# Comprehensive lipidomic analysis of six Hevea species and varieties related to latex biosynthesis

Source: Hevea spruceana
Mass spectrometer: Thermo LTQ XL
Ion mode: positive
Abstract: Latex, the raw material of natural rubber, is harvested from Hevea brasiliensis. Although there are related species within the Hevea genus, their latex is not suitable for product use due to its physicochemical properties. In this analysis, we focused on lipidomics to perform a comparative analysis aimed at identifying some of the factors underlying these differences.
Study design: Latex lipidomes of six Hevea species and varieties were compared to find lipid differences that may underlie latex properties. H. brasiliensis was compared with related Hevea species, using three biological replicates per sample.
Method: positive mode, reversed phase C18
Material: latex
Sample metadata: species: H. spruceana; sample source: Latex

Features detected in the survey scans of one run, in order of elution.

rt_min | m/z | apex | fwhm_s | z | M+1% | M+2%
13.59 | 762.3 | 3.1e3 | 31 | - | - | -
13.68 | 519.1 | 2.0e3 | 13 | - | - | -
13.72 | 784.5 | 3.6e3 | 8 | - | - | -
13.75 | 519.2 | 3.0e3 | 18 | - | - | -
13.76 | 978.7 | 7.0e3 | 10 | 1 | 77 | -
13.76 | 331.2 | 2.6e3 | 12 | - | - | -
13.79 | 341.1 | 6.4e3 | 15 | - | - | -
13.79 | 791.2 | 5.8e3 | 32 | - | - | -
13.82 | 401.1 | 3.6e3 | 23 | - | - | -
13.82 | 1020.8 | 3.2e3 | 11 | - | - | -
13.82 | 700.5 | 2.7e3 | 13 | - | - | -
13.83 | 297.1 | 4.9e3 | 16 | - | - | -
13.83 | 349.2 | 2.7e3 | 14 | - | - | -
13.84 | 639.2 | 3.9e3 | 29 | - | - | -
13.86 | 497.2 | 4.3e3 | 48 | - | - | -
13.89 | 883.2 | 3.7e3 | 30 | - | - | -
13.94 | 219.2 | 3.8e3 | 18 | - | - | -
13.94 | 209.1 | 3.8e3 | 10 | - | - | -
13.94 | 225.1 | 2.4e3 | 13 | - | - | -
13.97 | 341.1 | 5.9e3 | 12 | - | - | -
13.97 | 1303.2 | 1.9e3 | 9 | - | - | -
13.99 | 687.2 | 3.6e3 | 14 | - | - | -
13.99 | 1003.3 | 3.1e3 | 9 | - | - | -
14.00 | 497.2 | 3.9e3 | 8 | - | - | -
14.00 | 221.1 | 3.5e3 | 28 | - | - | -
14.00 | 767.3 | 2.3e3 | 9 | - | - | -
14.03 | 792.2 | 3.0e3 | 8 | - | - | -
14.06 | 401.1 | 4.3e3 | 27 | - | - | -
14.06 | 639.2 | 3.2e3 | 16 | - | - | -
14.06 | 858.7 | 2.1e3 | 7 | - | - | -
14.07 | 1002.7 | 3.4e3 | 8 | - | - | -
14.07 | 596.2 | 2.1e3 | 8 | - | - | -
14.10 | 790.4 | 3.1e3 | 26 | - | - | -
14.10 | 519.1 | 2.5e3 | 22 | - | - | -
14.10 | 717.2 | 2.0e3 | 7 | - | - | -
14.11 | 1202.8 | 3.2e3 | 8 | - | - | -
14.13 | 225.0 | 2.7e3 | 25 | - | - | -
14.13 | 203.1 | 2.2e3 | 8 | - | - | -
14.14 | 519.2 | 3.3e3 | 20 | - | - | -
14.15 | 445.1 | 4.0e3 | 22 | - | - | -
